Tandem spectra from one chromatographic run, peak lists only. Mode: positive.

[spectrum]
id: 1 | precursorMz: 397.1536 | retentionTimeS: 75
#mass;norm. int.
115.0578;11
119.0318;9
142.0298;9
146.0638;8
159.0849;10
188.0715;100
189.0765;20
190.0744;6
202.9988;8
205.0071;7
205.0961;55
206.0975;12
234.0798;7
247.9917;9
259.1005;7
269.1295;7
270.9303;6
312.1823;5
312.3686;4
322.8098;10
329.9852;9
333.1468;9
334.8515;6
343.8937;12
350.0731;6
350.7879;6
365.9336;11
367.7315;10
374.9597;9
379.8007;10
386.7938;7

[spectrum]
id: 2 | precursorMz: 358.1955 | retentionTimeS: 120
#mass;norm. int.
110.0712;26
116.0691;47
126.0946;33
129.1034;22
171.0815;23
192.0759;30
199.0567;31
199.1093;22
200.1075;25
224.9507;24
227.1001;65
229.1131;25
240.8652;22
241.0936;22
244.1575;22
246.1973;29
259.0941;28
261.1437;25
269.1589;23
285.2099;34
290.1653;22
294.0847;32
303.1542;25
303.7917;27
305.7987;27
310.1825;23
319.0865;24
329.1837;23
339.1927;29
341.0450;22
352.1740;31
355.1634;35
358.1960;100

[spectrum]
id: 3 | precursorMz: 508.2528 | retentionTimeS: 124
#mass;norm. int.
110.0688;11
136.0630;11
139.0660;12
143.0794;9
148.0366;10
169.0584;10
182.0744;8
204.0600;10
213.1248;9
227.1125;15
231.0992;10
235.8358;9
247.1124;10
251.1462;9
260.1323;12
261.0473;10
282.1082;8
290.1619;11
314.0793;12
327.1229;8
328.1416;8
372.1535;8
376.1313;9
392.2380;9
394.1547;10
419.2018;30
430.0509;9
433.2243;12
462.2540;10
468.2340;12
470.9665;12
490.2370;9
496.7627;9
501.7888;9
505.1862;8
508.2506;100

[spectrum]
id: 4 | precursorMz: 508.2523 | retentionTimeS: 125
#mass;norm. int.
110.0688;38
111.0737;11
113.0760;11
129.1017;12
136.0570;13
163.0564;11
166.0720;11
171.0789;11
195.1115;21
200.0400;10
228.1207;18
244.1171;10
251.1570;9
253.1010;10
288.8287;12
298.8789;11
309.1990;13
312.0453;10
315.2117;12
340.1973;11
391.2150;44
392.2083;9
396.1968;11
398.2520;13
401.1945;10
401.2423;9
410.0348;10
419.2078;19
421.2221;11
421.7968;15
436.2847;11
455.2594;15
488.0509;11
500.6801;10
500.8269;9
508.2542;100

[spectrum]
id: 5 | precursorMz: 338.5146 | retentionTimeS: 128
#mass;norm. int.
110.0710;20
112.0842;11
129.1025;37
130.0468;11
130.0831;13
167.1142;12
176.1284;15
211.0192;12
217.1286;33
221.1398;10
226.1275;20
226.1531;24
231.1163;12
240.1311;11
244.1672;100
245.1269;11
245.1670;15
248.1566;16
249.1237;12
259.0909;10
283.1815;14
288.0484;14
300.0491;12
306.1465;12
307.0276;11
312.1624;25
331.6818;11
336.6919;11

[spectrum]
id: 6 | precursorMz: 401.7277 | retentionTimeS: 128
#mass;norm. int.
91.0504;15
97.0286;26
115.0834;14
130.0489;14
136.0627;27
147.0413;14
147.0750;31
155.1100;14
183.1548;16
184.1304;17
200.1381;14
227.1018;24
233.0312;15
233.1311;24
236.0741;14
240.1404;15
244.1280;100
245.1247;17
252.1053;13
261.1217;16
264.1671;14
267.0844;14
269.2013;15
272.1298;13
281.1996;25
295.1361;14
297.1853;14
299.2074;39
300.0974;13
335.1063;20
352.6716;16
367.1787;14
373.1710;13
386.6608;15
390.2475;18
396.2596;14

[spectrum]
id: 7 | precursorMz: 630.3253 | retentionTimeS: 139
#mass;norm. int.
129.1027;13
143.0913;7
147.0775;7
170.1333;6
182.0985;7
187.1355;7
213.1452;7
222.1216;7
227.1023;9
244.1308;60
245.1339;21
248.0669;7
256.8771;7
287.1007;8
304.1697;6
309.1909;8
337.1957;7
341.2323;6
369.1951;10
383.2242;7
387.2220;6
391.1994;17
421.0822;6
422.6836;7
429.2306;6
430.7152;7
446.1101;7
460.0886;6
484.2598;6
510.5454;7
546.6918;7
575.2877;9
613.8610;7
627.3173;7
627.8206;6
630.3220;100

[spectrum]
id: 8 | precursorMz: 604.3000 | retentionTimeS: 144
#mass;norm. int.
129.1050;6
136.0757;11
169.1347;14
197.1285;16
210.1015;7
227.1033;29
229.1207;7
233.1316;23
234.1353;6
244.0965;7
244.1317;6
245.1130;10
261.1259;33
262.1249;7
286.0603;5
293.1190;5
298.1751;7
326.1699;34
327.1764;6
342.1830;10
360.1928;21
441.2358;29
442.2357;8
443.2456;7
461.2389;16
462.2473;10
463.2423;6
489.2363;85
490.2412;20
491.2430;13
507.2496;6
560.9070;7
586.2924;7
587.2877;7
601.2819;5
604.3002;100

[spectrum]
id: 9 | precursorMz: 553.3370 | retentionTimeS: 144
#mass;norm. int.
120.0778;9
136.0629;11
143.0794;9
169.0894;9
197.1279;10
198.9641;11
211.1449;16
227.1037;9
235.1003;11
244.1291;100
245.1154;13
246.1144;9
260.0265;12
273.9537;10
284.2132;9
311.2167;10
312.2104;11
341.0560;10
343.2043;26
343.2412;9
357.6678;9
365.0362;10
367.0110;10
368.7009;12
382.1881;12
389.8036;9
407.2660;13
433.1747;9
464.6731;12
496.7441;9
509.8805;9
522.1508;10
528.4778;13
535.5330;9
548.3299;11
553.3337;61

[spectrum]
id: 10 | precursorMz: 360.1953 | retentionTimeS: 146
#mass;norm. int.
100.0750;7
103.0473;7
120.0604;10
120.0799;9
125.0693;7
130.0717;8
143.0080;10
143.1175;12
159.0157;9
170.0607;8
171.0607;7
173.1113;7
177.0667;9
181.0988;8
183.1521;9
192.1117;8
193.0888;8
201.1075;7
202.1241;9
211.0308;7
217.1319;15
228.0246;6
229.1547;100
230.0985;11
230.1560;8
232.1394;8
240.1373;7
243.1392;7
245.1343;9
246.1380;7
247.1156;9
251.1179;11
272.1396;9
295.0814;10
342.1845;11
343.1859;8

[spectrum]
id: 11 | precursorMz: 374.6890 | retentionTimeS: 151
#mass;norm. int.
94.0659;11
116.0755;12
120.0822;11
130.0894;13
131.0922;11
147.1121;11
167.0847;42
168.0823;12
185.0933;14
186.1004;10
193.1275;11
195.0754;13
204.1054;10
213.1307;15
215.0854;48
217.1336;19
226.1552;21
233.0951;44
243.0845;16
244.1669;100
245.1300;23
261.0915;15
264.0960;12
271.1071;11
286.1680;15
287.1175;16
296.6893;10
301.1629;13
310.1405;11
310.1634;12
312.1472;22
340.1309;16
341.6807;12
360.1999;10
365.6787;23
366.1847;12

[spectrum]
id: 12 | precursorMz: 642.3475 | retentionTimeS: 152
#mass;norm. int.
115.0824;7
131.1081;6
141.0833;6
192.0703;7
198.1261;20
199.1184;6
212.1011;6
217.0860;9
217.1300;7
217.8985;7
226.1165;16
227.1281;11
245.1093;6
352.1713;6
355.1643;10
359.1626;6
385.1605;6
397.2326;6
425.9529;6
455.2151;17
469.8838;6
472.1801;8
472.2448;100
473.2437;21
473.3174;7
496.7671;7
525.2653;8
606.3253;7
610.3035;9
610.6328;8
623.3585;6
639.3395;8
639.6363;14
639.9633;7
640.2953;6
640.5621;7

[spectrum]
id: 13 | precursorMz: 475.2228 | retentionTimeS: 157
#mass;norm. int.
116.0648;7
127.0612;11
129.1037;8
130.0831;7
158.0741;10
171.0800;10
172.0845;7
199.0202;6
204.1083;8
219.0847;6
228.0576;7
229.1551;100
230.1549;23
232.0516;8
235.1582;9
236.0741;8
272.8652;9
277.0766;7
278.1569;7
294.0608;8
310.2105;9
317.2276;7
318.0428;8
318.9906;6
322.8098;7
331.7941;7
344.1261;7
354.1821;8
360.1924;7
362.7106;9
375.1985;8
397.9623;10
398.2004;10
404.1118;8
454.5298;8
470.0174;8

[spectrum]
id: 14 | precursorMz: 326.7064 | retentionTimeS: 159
#mass;norm. int.
87.9479;10
101.0663;9
130.0468;12
130.0627;10
136.0755;11
140.0034;10
147.0750;11
148.0777;11
157.1628;10
164.0636;10
183.0956;11
185.1640;40
191.1481;13
197.1282;12
198.1373;9
212.1127;9
213.1602;17
214.1581;12
216.0382;11
216.0908;11
227.1031;20
229.1552;10
236.1230;9
244.1291;100
245.1292;21
255.1205;11
267.1104;10
272.1560;10
279.1895;14
285.2872;10
289.9655;9
294.1733;11
296.1996;9
301.1491;11
307.1949;10
319.0865;11

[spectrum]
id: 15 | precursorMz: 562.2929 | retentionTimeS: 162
#mass;norm. int.
104.0524;15
130.0899;12
143.1198;12
155.0778;14
157.0979;13
193.1358;14
198.1010;15
201.1131;14
203.1065;11
214.0666;12
229.1537;100
230.1559;11
245.1145;14
251.0485;11
253.1675;12
287.0367;12
294.0428;12
295.0848;12
298.1230;11
313.1600;15
316.1343;29
333.1794;12
334.1385;21
360.1956;21
361.2042;11
366.1999;12
372.1574;11
422.2339;11
439.2433;12
460.1654;12
465.9001;12
469.2416;11
536.4862;12
558.9244;12
560.3265;13
562.2914;11

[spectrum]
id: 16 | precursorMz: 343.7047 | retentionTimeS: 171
#mass;norm. int.
94.0717;13
100.0531;18
144.0851;15
157.1131;22
169.1131;16
170.1151;14
183.1506;26
186.1332;14
187.1410;14
197.1011;22
198.0869;13
209.0535;13
213.0871;14
214.1296;64
218.1422;13
229.1554;100
230.1046;15
230.1602;42
249.1488;16
259.1453;14
264.1510;15
278.1498;17
278.1602;14
293.1747;13
299.9355;14
308.1822;13
311.1865;26
317.9542;16
321.0577;14
321.2074;19
323.9328;16
334.6986;16

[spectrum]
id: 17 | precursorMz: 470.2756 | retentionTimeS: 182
#mass;norm. int.
87.9852;9
114.1083;7
156.0676;8
157.1054;6
229.1549;100
241.0813;6
245.1255;12
254.1240;7
254.1549;7
302.1750;6
303.0226;7
309.1536;7
331.1822;7
331.6950;8
336.2030;6
342.2102;8
342.6985;6
344.7130;7
356.1987;13
359.0910;7
376.2297;10
390.7151;7
391.7358;7
404.7255;8
405.2328;6
405.7406;6
412.2525;6
440.2902;6
442.2747;8
460.8397;8
461.2369;6
461.2689;7
465.7627;7
467.2616;7
468.2211;5
470.2772;15

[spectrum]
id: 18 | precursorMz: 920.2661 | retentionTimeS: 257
#mass;norm. int.
139.0895;80
144.1185;69
167.9381;63
213.0406;71
227.9250;74
229.9253;73
230.9259;67
234.9130;74
249.8934;67
258.1665;63
259.9367;70
266.1816;66
273.9306;71
297.0868;63
299.9044;60
318.9160;60
319.9344;67
321.9301;60
323.0707;70
331.9789;70
341.9344;99
342.1955;67
363.9579;67
391.9742;80
395.1938;79
523.9588;100
566.9937;64
588.3312;59
657.9642;69
675.9770;59
677.9907;73
702.0471;63
717.3538;74
742.0880;73
791.0036;64
909.5490;77

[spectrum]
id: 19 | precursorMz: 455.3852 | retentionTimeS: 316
#mass;norm. int.
128.9785;9
158.0816;10
181.9160;7
198.9416;8
208.9155;9
243.2012;8
244.2072;10
268.8294;7
279.8678;10
279.9343;7
287.9591;9
295.1122;8
299.2779;11
299.9630;11
308.2660;9
320.0215;13
330.0647;11
332.3087;7
347.2841;8
353.0078;13
363.3586;11
365.8384;8
367.7849;7
375.3063;9
378.3018;10
381.7489;7
384.0060;7
387.1342;11
387.8506;10
394.0007;8
396.3110;28
397.3085;16
410.0300;13
412.0264;8
453.3618;12
455.3872;100

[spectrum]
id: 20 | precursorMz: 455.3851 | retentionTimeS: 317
#mass;norm. int.
136.0662;8
154.9738;7
158.0842;11
159.0534;8
160.0608;8
210.9643;7
214.8472;8
239.2382;11
251.9758;8
267.8911;7
270.8910;8
294.1358;11
333.8913;7
333.9713;11
334.3167;8
335.0225;10
348.0146;9
351.7347;11
352.3209;16
378.2961;13
378.9368;10
394.0186;11
394.3008;8
394.3403;9
395.0041;8
396.3150;26
397.3123;14
398.3108;9
400.8719;9
412.0089;8
418.7144;13
428.0481;8
438.2019;10
438.4850;10
453.3560;9
455.3867;100

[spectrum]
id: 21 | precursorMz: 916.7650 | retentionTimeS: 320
#mass;norm. int.
183.1413;51
217.0860;75
259.0909;51
259.1677;39
399.9525;44
400.8958;59
403.1448;61
503.1842;43
505.1446;80
507.2791;49
522.7599;61
596.2838;41
642.4562;69
649.1935;52
650.5167;49
668.1194;56
672.3467;89
677.9744;46
681.3758;52
711.8405;54
750.0301;56
762.2092;39
771.3677;39
773.8942;74
774.4863;92
782.5048;62
790.0025;100
804.3358;54
819.1989;54
825.6554;52
826.5929;67
838.4946;41
838.7250;62
847.8734;85
848.8698;54
913.4760;39

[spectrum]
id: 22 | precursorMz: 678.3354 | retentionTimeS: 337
#mass;norm. int.
251.1841;30
288.7847;34
341.2617;30
355.2196;25
366.1238;26
373.1786;22
381.2594;26
386.3910;25
395.4548;26
449.1861;21
455.3867;30
491.9691;25
505.2296;29
515.2781;70
517.2812;33
550.3716;34
560.1664;24
565.7961;43
568.6808;28
587.3523;24
595.2935;28
601.7501;34
608.2858;41
621.2796;39
637.1790;22
638.0679;29
639.2993;28
641.1864;25
642.5469;24
647.7703;36
651.5875;20
660.6044;28
670.8777;22
675.1240;26
675.5892;24
678.3386;100

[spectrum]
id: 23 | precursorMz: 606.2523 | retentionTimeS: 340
#mass;norm. int.
203.0583;23
283.0199;100
285.1427;19
296.0798;32
310.8414;31
327.2539;75
328.2639;18
329.2197;19
329.2630;29
337.1044;24
373.7744;21
385.0591;22
402.6618;28
414.6870;26
417.6895;31
422.3770;30
423.0230;21
434.7780;21
459.1505;19
482.3296;23
491.0917;26
517.0054;28
524.0476;22
542.0052;27
545.9759;17
553.0157;18
558.6094;25
560.4442;26
560.9151;25
562.6451;29
564.2833;18
565.2948;23
566.6006;25
578.9427;18
585.3633;26
603.2440;24

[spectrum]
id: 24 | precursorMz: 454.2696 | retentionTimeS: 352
#mass;norm. int.
97.9988;73
136.0568;53
149.9690;47
185.9241;54
221.1191;56
234.2259;63
245.0938;43
252.1274;60
267.8781;49
271.9428;51
295.7514;56
299.2644;53
300.2597;49
304.2980;47
320.0002;51
330.0647;43
330.8420;43
331.1713;49
341.0927;56
353.0040;43
354.3318;51
366.8129;53
373.6706;60
379.2259;64
380.3093;63
398.3325;49
402.0394;48
410.0224;65
412.0141;100
412.1717;60
412.7816;44
415.1853;51
417.2384;53
428.0200;75
435.2426;47
447.7330;52

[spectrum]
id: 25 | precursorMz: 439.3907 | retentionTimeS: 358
#mass;norm. int.
102.9484;2
186.1058;2
218.0570;2
243.1144;2
247.2490;2
258.9276;2
265.2534;7
266.2493;4
283.2819;2
308.1364;2
319.2854;2
334.3123;2
336.3292;6
337.3271;2
339.2000;2
357.1377;3
376.7603;2
380.3168;45
381.3210;5
382.3248;5
395.3993;2
439.3927;100

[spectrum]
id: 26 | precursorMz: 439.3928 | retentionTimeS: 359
#mass;norm. int.
100.9483;4
136.0639;6
174.9295;5
216.0908;6
228.9505;4
229.9507;4
243.1144;4
247.2405;3
252.8891;5
265.2481;11
282.2827;4
282.9037;4
316.9549;4
321.2252;5
326.1686;5
330.0647;6
334.3203;7
335.3102;4
336.3275;10
337.3291;8
338.3324;4
347.1581;5
350.3038;5
350.7842;3
358.7388;4
379.3202;4
380.3168;38
381.3282;9
382.3146;5
392.9907;4
395.1978;4
396.9314;5
416.1139;6
425.3333;4
437.2365;5
439.3904;100

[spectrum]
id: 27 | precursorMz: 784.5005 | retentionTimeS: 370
#mass;norm. int.
175.1479;6
285.0017;7
311.2272;5
364.1703;4
382.2542;7
392.9395;7
412.6847;6
426.8194;5
515.1303;7
515.2386;5
523.4753;100
524.4736;30
524.5360;8
524.7763;6
525.4775;18
541.2784;5
559.2959;8
563.9716;5
587.7766;5
708.9303;6
716.3740;7
742.4836;5
763.0000;5
765.4907;8
767.9965;5
779.9866;4

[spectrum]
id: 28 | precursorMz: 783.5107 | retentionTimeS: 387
#mass;norm. int.
523.4745;100
524.4774;48
525.4797;15

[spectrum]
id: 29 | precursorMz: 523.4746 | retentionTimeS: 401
#mass;norm. int.
109.1017;11
142.9724;9
157.9416;6
198.0366;9
225.2278;10
234.8746;11
262.8434;11
281.2436;8
284.1964;11
299.2607;12
314.2555;11
314.9928;7
337.0496;11
338.0215;12
343.2964;12
347.1617;10
353.1236;8
385.7618;9
387.3220;12
396.9671;11
399.0541;6
406.2656;12
409.7043;11
442.7056;16
460.7330;9
465.8099;5
477.2457;9
521.2195;5
521.2786;13
521.3258;6
521.3586;7
523.4709;100

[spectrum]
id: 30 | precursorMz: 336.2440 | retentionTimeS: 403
#mass;norm. int.
112.0273;31
125.9494;23
147.1160;17
179.1769;27
189.1160;28
196.8991;16
212.1938;24
221.1931;16
224.1281;31
226.2262;18
254.2477;22
264.8788;32
270.8713;28
271.1955;20
281.1756;100
282.1776;42
290.8501;20
299.1918;34
299.2584;40
301.2868;18
304.2356;23
314.2167;22
316.2825;20
317.1936;21
317.2701;17
317.8513;23
319.2677;22
319.3064;31
320.2849;19
333.3101;20
334.2533;20
334.2949;18
336.2466;92

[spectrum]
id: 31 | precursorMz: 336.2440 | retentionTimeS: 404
#mass;norm. int.
109.0976;38
112.0304;52
112.9914;41
123.8424;29
172.0271;35
184.1709;23
205.2008;39
223.0504;24
223.8751;18
224.1311;100
235.2406;21
277.1793;21
281.1802;45
299.1909;42
299.2616;62
301.2630;20
301.2872;21
306.1222;30
317.1886;42
317.2630;26
319.2712;25
319.2997;31
321.3186;41
332.7621;21
334.2258;21
336.2452;31

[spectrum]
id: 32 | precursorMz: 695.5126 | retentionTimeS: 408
#mass;norm. int.
184.0063;9
186.2415;8
233.9915;11
243.0276;11
254.1494;11
313.8290;13
322.9206;8
369.3007;13
377.3186;9
381.2982;9
402.6977;9
414.9544;10
423.1826;8
425.0708;12
471.1866;10
471.2729;11
485.2868;10
489.6955;9
521.4557;9
523.4731;100
524.4736;31
550.0964;9
564.6991;9
564.9780;10
576.5047;9
591.6451;8
614.0334;8
622.6337;11
628.5932;11
634.6161;8
636.3207;15
652.0191;8
668.7622;10
673.1256;9
692.4391;8
693.4659;15

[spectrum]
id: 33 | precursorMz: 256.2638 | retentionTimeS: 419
#mass;norm. int.
156.8886;7
183.0068;8
192.8954;11
198.9136;13
202.8656;11
206.1420;16
213.8963;12
213.9735;8
215.8895;14
215.9275;10
217.8808;13
219.2068;13
229.1070;7
235.1338;13
251.8969;13
254.2477;21
256.2636;100

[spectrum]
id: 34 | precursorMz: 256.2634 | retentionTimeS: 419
#mass;norm. int.
89.0612;9
115.9620;10
158.9255;9
185.8779;5
187.7754;6
193.8800;5
195.0976;9
202.8656;8
210.8835;7
215.8891;6
233.8912;7
238.2548;8
251.9032;8
256.2655;100

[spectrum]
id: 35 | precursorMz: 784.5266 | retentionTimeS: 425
#mass;norm. int.
107.9663;6
137.1355;7
155.0060;7
261.0345;6
299.2643;7
317.0576;5
335.0807;8
335.7947;5
365.0666;7
373.2324;4
379.2156;6
501.7843;4
519.3505;5
519.8627;6
521.3830;5
521.4466;5
523.2011;7
523.4722;100
523.6516;5
524.4775;49
525.2548;6
525.4897;15
529.6168;4
543.3116;6
551.5060;9
561.2401;7
633.9850;6
711.1243;6
722.5087;6
763.3571;7
781.4814;6

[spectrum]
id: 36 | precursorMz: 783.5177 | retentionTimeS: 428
#mass;norm. int.
236.2544;5
399.2130;4
469.2114;5
523.4731;100
524.4815;16
525.4788;21
532.1509;4
553.2308;4

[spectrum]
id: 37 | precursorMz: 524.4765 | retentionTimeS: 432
#mass;norm. int.
156.8662;19
222.9832;11
225.2311;27
233.9459;23
260.0746;16
266.2205;16
278.8008;14
299.1816;20
299.2504;18
308.8878;19
340.1860;19
386.3402;20
431.3470;19
443.3879;18
444.3475;12
453.1613;28
506.3299;13
517.4576;11
521.1786;23
521.3534;14
522.1826;18
522.3598;17
522.5871;12
522.6190;20
524.4759;100

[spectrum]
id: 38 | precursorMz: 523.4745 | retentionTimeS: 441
#mass;norm. int.
194.9976;10
207.2128;18
225.2341;8
250.9445;8
259.1068;8
286.9996;10
304.2807;9
326.9969;7
327.2056;7
333.1141;7
335.0262;5
350.2256;10
366.9234;7
368.0481;5
373.8974;6
380.2271;11
420.3806;9
435.0932;7
440.1566;8
451.1567;7
466.9610;6
475.9648;9
485.1115;9
499.5148;11
523.4759;100

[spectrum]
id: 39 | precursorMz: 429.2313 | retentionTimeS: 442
#mass;norm. int.
154.9491;6
184.0171;6
212.9681;5
215.9856;6
272.8849;4
298.9812;4
300.9938;4
309.2235;4
316.9983;5
327.2164;6
339.2146;4
356.1874;5
362.3357;5
364.3601;5
367.1482;5
401.2661;5
402.0195;6
413.3192;5
425.2865;18
426.2893;100
427.2944;15
427.4112;4

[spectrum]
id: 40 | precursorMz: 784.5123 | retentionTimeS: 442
#mass;norm. int.
207.2200;7
216.9043;6
225.2122;5
226.2172;4
227.2234;6
300.2587;6
341.7100;8
363.4230;5
388.2659;5
416.8729;5
421.0985;4
425.2840;5
433.2119;6
443.3084;5
447.9139;5
460.1312;5
521.0515;4
523.0828;4
523.3497;5
523.4012;5
523.4722;100
524.2693;5
524.4814;38
525.4775;14
526.4786;6
527.4587;4
528.9625;6
587.0052;7
616.4507;5
627.7806;5
671.1250;6
684.4110;4

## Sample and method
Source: Propionibacterium acnes
Instrument: maXis
Medium: BHI
Data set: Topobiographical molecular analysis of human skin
